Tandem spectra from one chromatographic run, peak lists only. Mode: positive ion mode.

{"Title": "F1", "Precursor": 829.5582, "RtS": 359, "ms2": [[437.2637,100],[438.2695,28],[437.1966,21],[184.0722,15],[415.2811,10],[829.5521,6],[438.1937,5]]}

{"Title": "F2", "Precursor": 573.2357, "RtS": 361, "ms2": [[437.2686,100],[438.2622,32],[450.2821,13],[467.2617,13],[291.0779,12],[505.2446,12],[177.0888,11],[516.1783,11],[431.2461,10],[331.1804,9],[437.2097,9],[289.9474,9],[415.2809,9],[162.0748,8],[384.1372,8],[250.9363,7],[405.1830,7],[437.3452,7],[439.2690,7],[507.2275,6],[532.1880,5]]}

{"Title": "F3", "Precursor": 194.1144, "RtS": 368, "ms2": [[107.0503,100],[135.0430,84],[139.1140,36],[95.0473,17],[137.0447,13],[151.0491,11],[135.0165,11],[115.0530,10],[151.0048,10],[83.0480,10],[137.0678,9],[86.0982,9],[135.1130,9],[137.0952,9],[149.0312,8],[133.0631,8],[182.0440,8],[194.1154,7],[108.0496,7],[124.1099,5]]}

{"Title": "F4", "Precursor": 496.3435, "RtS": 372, "ms2": [[184.0742,100],[104.1071,52],[86.0979,25],[124.9991,21],[175.0284,20],[186.0782,13],[86.0851,12],[92.9830,12],[437.2039,12],[87.0973,11],[158.9673,11],[109.0629,11],[253.9388,11],[258.1002,11],[90.9761,10],[124.9365,10],[339.2668,10],[342.8864,9],[252.9019,9],[189.0496,8],[282.9354,8],[194.0245,8]]}

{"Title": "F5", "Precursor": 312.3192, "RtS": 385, "ms2": [[88.0793,100],[135.0861,87],[124.0269,84],[184.8934,75],[265.2209,55],[181.0913,52],[259.8530,52],[244.9842,49],[268.3029,49],[105.0693,46],[256.2609,37]]}

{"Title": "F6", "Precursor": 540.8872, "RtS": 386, "ms2": [[264.2691,100],[200.9506,69],[282.2779,40],[265.2739,31],[252.2642,16],[128.9553,16],[135.0045,13],[88.0790,11],[266.2686,11],[188.0995,10],[226.9476,9],[283.2657,9],[255.0091,9],[491.4994,9],[339.9897,8],[256.2658,7],[90.9748,7],[316.8786,7],[409.0778,7],[435.1017,6],[336.9272,6],[266.9515,6]]}

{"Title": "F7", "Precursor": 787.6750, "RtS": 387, "ms2": [[184.0727,100],[185.0771,13],[514.8888,13],[264.2658,9],[86.0969,7],[146.9785,7],[310.9297,6],[453.2703,6],[577.1287,6],[378.9114,6],[404.9135,5],[787.6802,5],[184.8865,5],[264.9266,5],[174.9532,5],[242.9424,5],[446.9008,5],[226.9488,4],[336.9304,4],[352.8247,4],[365.1020,4],[345.2457,4]]}

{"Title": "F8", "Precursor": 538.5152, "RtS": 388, "ms2": [[264.2681,100],[200.9510,34],[265.2716,18],[282.2731,16],[252.2700,11],[283.2603,6],[128.9555,6],[308.1004,5],[463.2564,5],[342.7584,5],[81.0680,5],[184.8888,5],[253.2710,5],[95.0836,5],[256.2592,5],[201.9505,5],[265.2458,5],[336.9299,5],[408.8156,5],[504.5029,5],[96.0868,5],[242.9381,4]]}

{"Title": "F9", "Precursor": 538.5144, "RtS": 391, "ms2": [[264.2681,100],[265.2696,29],[200.9518,21],[282.2786,20],[184.0722,8],[520.4984,5],[283.2830,5],[311.2869,4],[125.0597,4]]}

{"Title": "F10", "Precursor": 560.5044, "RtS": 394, "ms2": [[490.2770,100],[226.9675,93],[421.2728,86],[128.9551,67],[332.0879,60],[143.0884,58],[426.8369,56],[404.7492,53],[336.9025,47],[395.2389,46],[405.2088,42],[558.2645,42],[358.2438,39],[280.9119,37],[286.9643,37]]}

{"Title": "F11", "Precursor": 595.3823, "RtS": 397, "ms2": [[595.3849,100],[252.8771,21],[320.8566,15],[97.0648,13],[593.3964,12],[193.0883,12],[355.2474,11],[457.8489,10],[184.8853,10],[282.2757,10],[256.2544,9],[225.2188,9],[253.8821,9],[529.2228,9],[144.9241,8],[240.1359,8],[434.8425,8],[186.0768,8],[374.9672,8],[425.2158,8],[592.4123,8],[246.0814,8]]}

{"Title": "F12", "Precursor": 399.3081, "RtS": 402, "ms2": [[399.3103,100],[265.1116,11],[133.0665,9],[311.2887,9],[259.1703,8],[264.9709,7],[257.1581,7],[113.0956,7],[303.2999,6],[184.0720,6],[397.2699,6],[163.1171,6]]}

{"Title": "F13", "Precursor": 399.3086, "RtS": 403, "ms2": [[399.3065,100],[264.2674,25],[128.9541,24],[80.9508,10],[125.0225,9],[184.0766,9],[142.0800,8],[294.1922,8],[326.1574,7],[357.1523,6],[86.0967,6],[283.3466,6]]}

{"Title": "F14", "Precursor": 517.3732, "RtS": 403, "ms2": [[517.3726,100],[264.2617,25],[128.9539,19],[514.5076,15],[514.4060,12],[299.0687,12],[206.0891,12],[82.0628,11],[165.1626,10],[316.1850,10],[315.1866,9],[260.0823,9],[239.0975,8],[242.9364,8],[141.0543,7],[292.8624,7],[374.2558,7],[282.2844,6],[317.2011,6],[224.0608,6],[184.8884,5],[265.2793,5]]}

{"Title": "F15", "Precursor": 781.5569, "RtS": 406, "ms2": [[184.0726,100],[146.9808,50],[86.0960,40],[598.5532,19],[264.2697,17],[310.9331,16],[575.4985,16],[723.5468,14],[378.9247,13],[597.5043,13],[599.5542,13],[601.5290,13],[600.5551,13],[321.1228,12],[724.5004,11],[144.0789,11],[226.9470,10],[331.2090,10],[377.2600,10],[576.6334,10],[174.9509,9],[599.5019,9]]}

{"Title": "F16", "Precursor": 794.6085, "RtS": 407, "ms2": [[794.6163,100],[184.0744,79],[320.8618,32],[605.5492,27],[666.4971,24],[90.9764,22],[185.0833,22],[456.8430,20],[654.6220,18],[146.9830,16],[388.8443,14],[310.2471,14],[725.5587,13],[726.5356,13],[614.5319,13],[174.0244,12],[382.8510,12],[318.8925,12],[455.2890,12],[204.0847,11],[318.9874,11],[86.0962,11]]}

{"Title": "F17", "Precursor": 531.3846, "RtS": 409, "ms2": [[531.3890,100],[200.9572,13],[226.9564,9],[496.4553,8],[90.9758,7],[373.7993,7],[283.2678,7],[529.3591,7],[284.1776,6],[158.9641,6],[166.0916,6],[148.0361,5],[495.3196,5],[243.2547,5],[431.3137,5],[245.2313,5],[328.1924,4],[346.7845,4],[389.2397,3]]}

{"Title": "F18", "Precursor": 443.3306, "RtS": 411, "ms2": [[443.3341,100],[185.8977,10],[103.9587,9],[169.0523,9],[334.2898,7],[261.1262,7],[147.0664,7],[214.0513,7],[399.7812,6],[128.9545,6],[238.0445,6],[357.0624,6],[304.9781,5],[80.9481,5],[395.2875,4],[423.3091,4]]}

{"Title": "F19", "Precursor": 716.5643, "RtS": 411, "ms2": [[264.2691,100],[184.0730,74],[518.4916,31],[265.2735,20],[536.4994,14],[519.4975,13],[252.2632,12],[282.2816,10],[713.4451,10],[310.9225,9],[537.1573,8],[174.9541,8],[253.2722,7],[111.1144,7],[272.2564,7],[308.2917,7],[252.8759,7],[522.5239,7],[242.9407,6],[577.5178,6],[575.4880,6],[576.5112,5]]}

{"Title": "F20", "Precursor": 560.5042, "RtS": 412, "ms2": [[560.5004,100],[175.1483,11],[184.8872,10],[158.9624,9],[267.2878,8],[226.8713,7],[458.1631,7],[517.7697,6],[558.2766,6],[201.0998,5],[90.9815,5],[216.9404,5],[357.1446,5],[375.1721,5],[557.2965,5],[86.0958,5],[346.7759,5],[518.3258,5],[518.2488,5],[463.2226,5],[200.9517,5],[235.1300,5]]}

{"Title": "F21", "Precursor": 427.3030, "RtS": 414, "ms2": [[427.3003,100],[90.9763,74],[158.9644,25],[167.1029,11],[226.9538,9],[183.0856,8],[105.0711,8],[242.8465,7],[347.3217,7],[132.9861,6],[241.1542,6],[315.1218,6],[237.1176,5],[357.1528,5],[289.9062,5],[424.4491,5],[109.1020,4],[189.0160,4],[190.8970,4],[274.1680,4]]}

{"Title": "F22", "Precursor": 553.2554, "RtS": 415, "ms2": [[553.2575,100],[550.6289,61],[551.6342,32],[264.2677,24],[252.2686,18],[265.2707,13],[419.1769,10],[158.9672,7],[285.0222,6],[142.9534,5],[226.9510,5],[437.2650,5],[538.5102,5],[128.9529,4],[298.1189,4],[306.0656,4],[420.1772,4],[109.0622,3],[259.0973,3],[295.1499,3],[80.9482,3],[111.1143,3]]}

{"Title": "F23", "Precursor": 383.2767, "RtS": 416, "ms2": [[383.2716,100],[308.2420,10],[154.0821,9],[217.1247,9],[153.0917,8],[254.9759,8],[343.2757,7],[321.1701,7],[184.0745,6],[381.2185,6],[149.1343,6],[345.2786,5],[230.1345,5],[90.9768,5]]}

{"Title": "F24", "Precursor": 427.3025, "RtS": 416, "ms2": [[90.9770,100],[427.3042,97],[158.9641,62],[226.9528,21],[189.0166,18],[315.1280,16],[301.1387,16],[171.0027,15],[150.0993,11],[184.8883,11],[146.0663,9],[222.9772,8],[311.2533,8],[305.9965,8],[381.2905,8],[281.1077,7],[385.2423,7],[425.1703,7],[357.1369,6],[242.8476,6],[316.1264,6],[361.1301,6]]}

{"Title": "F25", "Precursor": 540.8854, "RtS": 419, "ms2": [[200.9522,100],[264.2676,81],[311.2934,64],[256.2637,64],[265.2748,23],[284.2966,19],[283.2621,16],[282.2774,16],[312.2974,15],[257.2658,10],[201.9541,9],[274.2725,9],[336.9317,7],[88.0757,6],[128.9549,5],[240.2777,5],[285.2985,5],[303.3063,5],[313.3007,4]]}

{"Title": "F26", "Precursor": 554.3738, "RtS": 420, "ms2": [[554.3727,100],[551.6328,66],[264.2692,49],[282.2824,20],[552.6440,20],[265.2722,16],[216.9214,14],[252.2708,13],[283.2652,13],[552.3559,12],[552.5723,10],[158.9652,10],[518.4948,9],[372.9988,9],[552.5228,8],[310.1687,8],[91.0535,7],[511.3327,7],[551.4655,7],[507.4958,7],[485.1034,6],[288.1593,6]]}

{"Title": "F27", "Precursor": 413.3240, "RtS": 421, "ms2": [[413.3224,100],[90.9782,21],[184.0726,19],[371.1591,11],[370.9821,8],[164.0136,7],[343.1175,7],[343.1409,7],[287.0726,6],[140.9757,6],[338.2899,6],[101.0539,5],[296.1554,5],[184.8820,4]]}

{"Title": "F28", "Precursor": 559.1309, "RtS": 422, "ms2": [[559.1281,100],[128.9526,65],[226.9506,63],[556.5851,51],[158.9624,42],[311.2949,40],[216.9327,34],[200.9475,29],[357.1527,24],[80.9471,24],[557.5743,24],[102.0682,23],[235.1094,22],[173.0217,19],[218.9207,19],[151.0757,19],[300.1917,19],[557.3759,18],[252.8714,17],[222.9852,16],[312.2922,16],[184.8749,16]]}

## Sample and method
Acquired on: maXis
Method: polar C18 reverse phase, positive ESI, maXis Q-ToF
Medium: fecal culture medium with bile salts
Extract: methanol
Run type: medium control
Strain: Lactobacillus gasseri EX336960VC16
Time: 72 h anaerobic incubation
Dataset: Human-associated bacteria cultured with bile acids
